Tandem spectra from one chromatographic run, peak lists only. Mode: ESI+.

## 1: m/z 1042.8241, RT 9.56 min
(226.952 100.00)
(430.913 77.59)
(634.873 62.11)
(498.897 55.76)
(770.852 50.59)
(566.889 48.19)
(838.838 41.21)
(702.859 36.06)
(362.924 30.00)
(974.792 26.98)
(431.918 26.66)
(906.828 25.76)
(158.965 23.94)
(426.073 18.18)
(910.354 17.58)
(704.872 16.66)
(929.916 16.06)
(537.958 15.76)
(981.229 15.76)
(635.878 15.15)
(1010.193 15.15)
(357.733 14.84)
(883.814 14.84)
(932.786 14.55)
(430.336 14.25)
(593.872 14.25)
(804.828 14.25)
(362.382 13.94)
(142.889 13.64)
(334.954 13.64)
(585.465 13.64)
(775.565 13.64)
(836.397 13.64)
(871.571 13.64)
(893.779 13.64)
(225.106 13.33)

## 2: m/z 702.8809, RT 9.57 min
(226.953 100.00)
(158.964 57.23)
(362.926 23.67)
(110.111 6.48)
(671.202 5.94)
(227.108 5.49)
(433.866 5.40)
(159.979 5.31)
(83.088 5.04)
(204.913 4.95)
(571.774 4.95)
(160.968 4.86)
(583.901 4.86)
(91.974 4.77)
(226.804 4.68)
(183.004 4.59)
(296.992 4.50)
(222.091 4.41)
(320.913 4.41)
(163.872 4.32)
(227.985 4.32)
(699.511 4.23)
(147.985 4.14)
(248.973 4.14)
(301.026 4.05)
(677.117 4.05)
(681.120 4.05)
(430.906 3.96)
(662.073 3.96)
(439.272 3.87)
(498.904 3.87)
(130.000 3.78)
(252.977 3.78)
(432.918 3.78)
(686.945 3.78)
(294.947 3.69)

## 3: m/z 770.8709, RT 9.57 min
(226.950 100.00)
(158.964 54.30)
(362.925 17.37)
(90.977 10.33)
(430.913 7.68)
(768.629 6.81)
(431.909 6.49)
(498.897 6.32)
(566.882 4.97)
(124.949 4.88)
(725.472 4.72)
(752.282 4.72)
(733.976 4.64)
(218.149 4.56)
(299.919 4.48)
(257.936 4.40)
(159.969 4.32)
(767.015 4.16)
(105.106 4.08)
(125.000 4.08)
(216.101 4.08)
(243.897 4.08)
(229.001 4.00)
(243.938 3.92)
(366.204 3.92)
(724.835 3.92)
(767.504 3.92)
(729.973 3.84)
(157.123 3.76)
(271.101 3.76)
(479.419 3.68)
(744.188 3.68)
(744.823 3.68)
(747.510 3.68)
(437.207 3.60)
(748.502 3.60)

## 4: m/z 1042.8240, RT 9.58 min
(226.952 100.00)
(362.927 32.93)
(430.915 25.27)
(158.965 24.77)
(498.894 17.03)
(566.890 15.70)
(294.939 13.05)
(401.929 8.26)
(366.250 8.15)
(89.871 7.24)
(634.900 6.63)
(856.589 6.32)
(227.952 6.22)
(838.827 6.12)
(609.490 6.02)
(122.043 5.91)
(282.014 5.91)
(702.857 5.71)
(499.902 5.51)
(634.867 5.51)
(927.358 5.51)
(457.058 5.40)
(411.182 5.30)
(84.938 5.20)
(203.064 5.20)
(159.133 5.10)
(86.971 5.00)
(338.661 5.00)
(254.901 4.89)
(974.831 4.89)
(127.891 4.79)
(201.810 4.79)
(228.960 4.79)
(649.444 4.79)
(1010.674 4.79)
(216.924 4.69)

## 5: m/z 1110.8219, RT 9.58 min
(226.952 100.00)
(430.912 67.19)
(566.893 51.61)
(702.868 47.88)
(498.900 46.88)
(634.876 45.87)
(838.844 36.08)
(362.927 35.60)
(158.960 34.59)
(1077.342 19.54)
(635.858 17.54)
(906.828 17.54)
(432.920 17.04)
(907.814 16.04)
(265.960 15.28)
(1038.759 15.28)
(770.857 15.04)
(788.338 15.04)
(940.778 15.04)
(431.920 14.78)
(974.790 14.78)
(742.984 14.54)
(1043.777 14.54)
(551.557 14.04)
(294.947 13.54)
(703.857 13.28)
(839.876 13.28)
(125.886 13.04)
(1042.114 13.04)
(419.437 12.78)
(983.591 12.78)
(557.152 12.03)
(580.916 12.03)
(840.847 12.03)
(430.999 11.28)
(465.943 11.28)

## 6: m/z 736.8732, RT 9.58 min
(226.952 100.00)
(362.924 27.37)
(430.913 18.74)
(158.963 14.90)
(566.892 14.55)
(498.910 13.16)
(702.866 11.76)
(265.961 11.18)
(685.200 9.08)
(333.946 8.97)
(401.937 8.73)
(634.879 7.45)
(733.841 7.22)
(710.785 7.10)
(294.944 6.63)
(438.780 6.52)
(733.233 6.52)
(733.319 6.52)
(278.967 6.17)
(363.924 6.17)
(721.973 6.17)
(734.466 6.17)
(464.915 6.05)
(160.968 5.82)
(705.457 5.82)
(734.536 5.70)
(701.896 5.59)
(462.918 5.36)
(629.447 5.36)
(640.525 5.36)
(669.425 5.36)
(684.508 5.36)
(227.961 5.24)
(675.232 5.24)
(689.047 5.24)
(733.551 5.24)

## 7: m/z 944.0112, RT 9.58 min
(226.952 100.00)
(158.963 63.87)
(265.961 30.47)
(362.927 22.61)
(498.898 22.61)
(430.917 20.40)
(228.952 19.90)
(216.919 19.65)
(286.984 15.97)
(878.772 15.97)
(211.142 15.48)
(197.981 14.25)
(566.876 14.25)
(288.233 13.76)
(184.070 13.27)
(902.922 13.27)
(324.002 13.02)
(330.199 13.02)
(401.930 13.02)
(447.895 12.78)
(444.949 12.54)
(445.248 12.54)
(130.002 12.29)
(798.841 12.29)
(90.978 11.55)
(125.875 11.55)
(235.099 11.55)
(469.918 11.55)
(587.256 11.55)
(160.968 11.30)
(203.206 11.30)
(308.976 10.81)
(397.138 10.81)
(819.557 10.81)
(231.924 10.57)
(284.998 10.57)

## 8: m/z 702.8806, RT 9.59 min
(226.952 100.00)
(362.925 28.71)
(430.913 24.11)
(158.965 23.45)
(294.938 6.32)
(498.908 4.85)
(678.117 3.23)
(431.913 2.96)
(566.886 2.91)
(227.958 2.46)
(686.315 2.34)
(576.024 2.31)
(567.892 2.28)
(499.893 2.25)

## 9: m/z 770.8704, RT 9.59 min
(226.951 100.00)
(158.965 46.04)
(362.926 35.47)
(430.912 32.64)
(294.940 12.85)
(159.971 7.29)
(90.976 6.12)
(228.958 6.12)
(735.005 5.29)
(227.954 4.53)
(152.875 3.99)
(498.913 3.99)
(194.147 3.92)
(292.720 3.85)
(566.885 3.71)
(705.451 3.71)
(84.910 3.57)
(457.249 3.57)
(722.470 3.57)
(766.745 3.57)
(184.071 3.51)
(211.125 3.51)
(374.928 3.44)
(719.843 3.44)
(302.200 3.30)
(470.000 3.30)
(320.846 3.23)
(744.514 3.23)
(239.071 3.16)
(362.989 3.16)
(456.875 3.16)
(702.856 3.16)
(206.133 3.09)
(500.966 3.09)

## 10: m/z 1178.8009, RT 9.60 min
(226.952 100.00)
(702.854 87.89)
(770.850 54.39)
(362.926 53.03)
(566.898 52.73)
(906.818 50.83)
(498.920 42.85)
(1042.797 39.01)
(974.809 35.16)
(703.864 32.96)
(430.907 30.76)
(940.860 21.97)
(1035.589 20.87)
(838.846 19.51)
(772.848 19.23)
(1110.779 18.96)
(634.869 18.13)
(565.704 17.86)
(158.966 16.76)
(1105.738 15.66)
(597.497 14.83)
(1000.760 14.56)
(364.923 14.28)
(974.874 14.28)
(1008.784 14.28)
(215.759 13.46)
(978.832 13.46)
(941.797 12.92)
(562.289 12.36)
(1142.272 12.36)
(1145.380 12.36)
(375.186 12.08)
(567.903 12.08)
(1040.760 12.08)
(1155.707 12.08)
(108.964 11.81)

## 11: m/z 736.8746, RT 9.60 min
(226.951 100.00)
(430.913 49.85)
(362.928 24.48)
(158.968 22.75)
(498.903 17.29)
(566.886 15.06)
(634.872 12.94)
(702.856 11.02)
(294.937 9.20)
(227.958 8.59)
(567.885 8.59)
(401.931 7.38)
(721.770 6.98)
(645.987 6.67)
(228.957 6.57)
(533.424 6.47)
(265.961 6.37)
(733.895 5.97)
(430.976 5.76)
(469.910 5.66)
(159.965 5.56)
(640.289 5.56)
(694.854 5.46)
(431.931 5.26)
(496.050 5.26)
(140.960 5.16)
(734.497 5.16)
(183.111 4.95)
(188.770 4.95)
(364.938 4.95)
(363.931 4.85)
(717.348 4.85)
(306.056 4.75)
(558.876 4.75)
(699.185 4.55)
(374.135 4.45)

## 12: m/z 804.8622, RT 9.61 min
(226.953 100.00)
(362.927 47.39)
(430.914 45.78)
(566.896 20.17)
(265.963 18.31)
(498.903 16.80)
(158.963 13.44)
(634.865 13.33)
(702.858 12.05)
(770.858 11.24)
(803.177 9.97)
(401.938 7.76)
(386.232 7.42)
(363.007 7.30)
(708.799 6.95)
(262.881 6.84)
(566.371 6.84)
(388.800 6.72)
(526.338 6.60)
(780.857 6.49)
(218.919 6.37)
(364.945 6.37)
(782.514 6.26)
(432.922 6.14)
(545.369 6.14)
(802.217 6.14)
(228.958 6.02)
(427.408 5.91)
(592.840 5.91)
(695.808 5.91)
(159.975 5.79)
(516.837 5.79)
(605.882 5.79)
(270.987 5.68)
(267.154 5.56)
(470.919 5.56)

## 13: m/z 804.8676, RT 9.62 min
(226.951 100.00)
(430.913 81.98)
(362.929 64.01)
(158.962 33.25)
(634.877 26.27)
(566.890 25.93)
(702.868 23.17)
(770.851 22.83)
(294.938 18.24)
(265.966 16.39)
(498.903 16.05)
(363.930 14.45)
(554.925 8.48)
(756.007 7.34)
(755.734 6.88)
(784.490 6.65)
(800.518 6.65)
(226.982 6.54)
(767.236 6.42)
(734.716 6.30)
(798.651 6.30)
(803.114 6.30)
(119.075 5.96)
(736.906 5.96)
(227.987 5.85)
(329.885 5.85)
(798.533 5.85)
(437.178 5.73)
(630.500 5.73)
(281.934 5.62)
(467.787 5.39)
(592.835 5.39)
(733.307 5.39)
(803.221 5.39)
(352.886 5.28)
(425.905 5.28)

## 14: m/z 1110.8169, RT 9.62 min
(226.952 100.00)
(430.914 90.09)
(566.887 76.32)
(702.864 63.09)
(498.896 53.03)
(362.925 44.87)
(974.804 40.82)
(838.836 35.69)
(158.963 33.40)
(770.848 27.91)
(634.876 26.68)
(294.932 18.91)
(1042.804 18.91)
(629.466 16.96)
(906.814 15.91)
(567.891 14.66)
(771.848 13.95)
(703.865 11.66)
(227.952 11.31)
(741.251 10.78)
(550.609 10.25)
(759.889 9.89)
(839.875 9.89)
(75.966 9.72)
(431.922 9.54)
(1009.332 9.54)
(233.289 9.36)
(946.239 9.19)
(962.822 9.19)
(990.257 9.19)
(1044.286 9.19)
(499.888 9.01)
(913.513 9.01)
(997.448 9.01)
(840.901 8.83)
(589.712 8.65)

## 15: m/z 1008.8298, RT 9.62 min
(226.952 100.00)
(430.912 48.68)
(362.926 48.56)
(498.894 26.66)
(158.965 22.14)
(294.936 19.87)
(566.890 19.25)
(770.837 18.62)
(974.805 18.24)
(634.949 14.59)
(702.855 13.96)
(838.861 13.96)
(634.875 12.71)
(469.935 11.19)
(431.923 10.44)
(838.824 9.56)
(265.963 9.18)
(907.837 8.43)
(223.947 7.92)
(872.799 7.55)
(336.922 7.04)
(567.893 7.04)
(906.836 7.04)
(809.642 6.92)
(432.912 6.79)
(635.875 6.67)
(1005.672 6.67)
(949.386 6.41)
(434.919 6.29)
(710.457 6.29)
(1002.233 6.29)
(941.498 6.16)
(763.852 6.04)
(933.826 6.04)
(945.010 6.04)
(769.397 5.91)

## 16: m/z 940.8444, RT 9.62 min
(226.951 100.00)
(362.926 55.08)
(634.875 38.96)
(430.914 38.87)
(702.859 31.91)
(566.890 24.37)
(498.905 20.46)
(770.852 19.60)
(431.912 16.56)
(906.838 16.56)
(158.962 16.32)
(537.903 11.82)
(265.967 10.47)
(227.957 10.35)
(770.914 10.23)
(838.830 9.38)
(703.873 9.14)
(294.934 7.79)
(191.926 7.67)
(839.825 7.31)
(245.089 7.18)
(839.336 6.95)
(875.862 6.95)
(363.929 6.82)
(342.673 6.70)
(917.622 6.70)
(413.265 6.34)
(520.583 6.34)
(753.467 6.09)
(430.970 5.97)
(741.851 5.97)
(809.246 5.85)
(843.255 5.85)
(364.942 5.73)
(676.928 5.73)
(831.338 5.73)

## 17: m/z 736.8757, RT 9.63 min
(226.951 100.00)
(362.926 45.34)
(430.910 38.62)
(566.878 18.62)
(158.964 18.54)
(702.855 8.57)
(294.940 7.98)
(227.955 7.09)
(431.924 7.09)
(364.930 6.43)
(634.874 6.43)
(733.308 5.98)
(498.894 5.54)
(366.900 5.24)
(703.860 5.02)
(499.901 4.73)
(733.589 4.65)
(584.508 4.58)
(229.963 4.50)
(327.718 4.36)
(355.728 4.36)
(341.221 4.21)
(665.571 4.21)
(692.550 4.14)
(55.969 3.77)
(735.027 3.77)
(265.951 3.69)
(341.901 3.69)
(495.878 3.69)
(296.937 3.62)
(299.028 3.55)
(471.420 3.55)
(716.470 3.47)
(329.271 3.40)
(388.221 3.40)
(579.882 3.40)

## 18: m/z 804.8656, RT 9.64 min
(226.951 100.00)
(430.913 70.46)
(362.928 58.30)
(158.964 34.67)
(498.900 24.23)
(566.893 23.21)
(770.852 19.42)
(702.869 18.51)
(634.874 16.66)
(227.957 15.33)
(431.915 10.84)
(294.936 10.13)
(363.923 8.69)
(771.859 8.59)
(604.864 7.77)
(778.004 7.36)
(469.907 6.95)
(432.923 6.24)
(210.072 6.13)
(265.961 6.03)
(294.965 5.83)
(636.885 5.83)
(803.181 5.73)
(502.886 5.62)
(198.976 5.52)
(200.116 5.52)
(296.944 5.52)
(593.339 5.42)
(574.927 5.22)
(755.865 5.22)
(181.849 5.11)
(728.814 5.11)
(733.977 5.11)
(438.968 5.01)
(756.451 5.01)
(155.862 4.91)

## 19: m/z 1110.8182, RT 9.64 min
(226.951 100.00)
(362.925 46.61)
(430.913 35.57)
(158.965 21.53)
(294.939 15.45)
(566.885 15.16)
(498.902 14.99)
(634.884 8.73)
(702.863 7.32)
(227.955 5.08)
(838.841 5.01)
(90.977 4.48)
(1042.788 4.31)
(472.120 4.07)
(635.884 3.95)
(308.968 3.84)
(252.914 3.36)
(650.986 3.31)
(159.018 3.19)
(164.920 3.19)
(376.960 3.19)
(434.451 3.19)
(455.265 3.19)
(317.861 3.13)
(703.098 3.13)
(452.279 3.07)
(635.896 3.07)
(191.829 3.01)
(541.330 3.01)
(770.869 3.01)
(830.524 3.01)
(145.151 2.95)
(411.235 2.95)
(499.201 2.95)
(242.935 2.77)
(116.097 2.71)

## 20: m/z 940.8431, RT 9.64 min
(226.951 100.00)
(430.910 60.84)
(362.924 34.55)
(498.900 27.64)
(566.889 25.98)
(158.963 22.53)
(838.852 15.14)
(294.935 14.48)
(432.923 13.98)
(906.820 13.98)
(228.958 13.32)
(431.927 11.84)
(702.863 10.86)
(499.904 10.53)
(362.996 9.87)
(678.886 9.87)
(839.845 9.87)
(227.956 9.38)
(634.867 8.88)
(597.930 8.72)
(810.978 8.72)
(906.855 8.72)
(489.254 8.55)
(363.959 8.39)
(401.933 8.39)
(816.122 8.39)
(152.069 8.06)
(355.158 7.89)
(707.059 7.89)
(770.853 7.89)
(720.954 7.73)
(445.324 7.57)
(902.636 7.57)
(382.296 7.40)
(498.954 7.40)
(936.684 7.40)

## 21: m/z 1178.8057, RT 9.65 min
(226.952 100.00)
(838.846 73.29)
(566.886 66.75)
(770.855 66.46)
(430.908 65.82)
(634.878 56.54)
(158.965 44.09)
(974.819 42.85)
(498.899 37.89)
(906.832 36.96)
(1076.791 26.10)
(227.955 25.15)
(702.864 24.22)
(1145.283 23.29)
(635.878 22.36)
(476.234 21.42)
(1042.795 19.57)
(362.921 18.63)
(1110.792 18.32)
(976.799 17.08)
(1111.486 17.08)
(566.943 15.53)
(98.911 15.22)
(866.331 15.22)
(1044.488 15.22)
(1144.816 15.22)
(499.906 14.90)
(649.499 14.90)
(1008.822 14.60)
(1042.141 14.28)
(1111.301 14.28)
(270.977 13.98)
(941.248 13.98)
(362.977 13.66)
(770.944 13.66)
(840.255 13.66)

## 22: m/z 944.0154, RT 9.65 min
(226.952 100.00)
(158.963 45.83)
(362.928 34.33)
(430.914 29.32)
(498.901 24.33)
(129.988 14.00)
(500.904 13.33)
(437.197 12.67)
(838.826 11.66)
(286.988 11.17)
(369.859 10.33)
(325.163 9.50)
(485.110 9.50)
(469.906 9.33)
(172.080 9.17)
(906.827 9.17)
(103.852 8.33)
(365.151 8.33)
(414.184 8.17)
(351.170 8.00)
(372.153 8.00)
(227.968 7.67)
(333.961 7.50)
(346.228 7.50)
(562.988 7.50)
(567.887 7.50)
(288.010 7.33)
(805.759 7.33)
(931.257 7.33)
(701.191 7.17)
(846.290 7.17)
(90.975 7.00)
(325.095 7.00)
(378.909 7.00)
(571.295 7.00)
(771.854 7.00)

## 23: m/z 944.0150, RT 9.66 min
(226.952 100.00)
(158.964 41.28)
(362.928 26.49)
(430.911 26.07)
(294.935 21.77)
(567.887 16.02)
(498.904 14.78)
(907.170 13.96)
(772.466 13.76)
(227.952 12.52)
(151.039 11.91)
(329.199 11.71)
(265.969 11.50)
(451.205 11.50)
(491.208 11.50)
(923.138 11.50)
(121.076 11.29)
(847.956 11.29)
(425.076 11.09)
(518.357 11.09)
(897.529 11.09)
(228.957 10.68)
(241.905 10.27)
(432.943 10.27)
(918.924 10.27)
(328.755 10.06)
(329.033 10.06)
(382.198 10.06)
(918.182 10.06)
(783.387 9.86)
(857.456 9.86)
(217.084 9.65)
(273.109 9.65)
(301.143 9.65)
(327.210 9.65)
(456.756 9.65)

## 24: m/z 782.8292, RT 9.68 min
(226.951 100.00)
(158.965 43.77)
(308.885 39.55)
(260.893 24.57)
(306.898 18.92)
(442.873 14.97)
(445.853 14.69)
(635.427 14.69)
(125.008 14.40)
(482.774 14.40)
(747.001 14.12)
(217.078 13.84)
(235.917 13.84)
(446.878 13.84)
(159.965 13.56)
(182.109 13.56)
(220.889 13.56)
(240.897 13.56)
(265.985 13.56)
(349.172 13.56)
(490.600 13.56)
(510.878 13.28)
(75.961 12.43)
(197.976 12.15)
(343.845 12.15)
(70.927 11.87)
(418.859 11.87)
(623.687 11.87)
(227.955 11.58)
(90.972 11.30)
(394.266 11.30)
(399.786 11.30)
(767.274 11.30)
(176.029 11.02)
(198.099 11.02)
(319.874 10.74)

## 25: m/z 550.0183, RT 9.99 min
(115.960 100.00)
(526.995 62.70)
(527.493 49.15)
(545.959 32.76)
(133.971 31.35)
(508.978 26.83)
(509.978 23.17)
(441.469 22.88)
(166.938 22.31)
(184.951 21.47)
(543.966 21.19)
(116.961 19.49)
(539.033 19.21)
(518.513 17.24)
(440.861 16.66)
(454.477 16.66)
(470.978 16.10)
(529.480 16.10)
(439.526 15.82)
(466.420 15.82)
(186.043 15.54)
(480.972 15.54)
(510.497 15.54)
(175.984 15.26)
(536.996 15.26)
(224.006 14.97)
(528.006 14.97)
(297.225 14.40)
(414.864 14.40)
(451.991 14.40)
(507.505 14.40)
(76.938 14.12)
(330.037 13.84)
(117.959 13.56)
(119.955 13.56)
(415.228 13.56)

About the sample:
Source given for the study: LapTop
Acquired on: maXis
Study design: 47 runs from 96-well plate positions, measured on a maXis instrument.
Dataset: LapTop v2
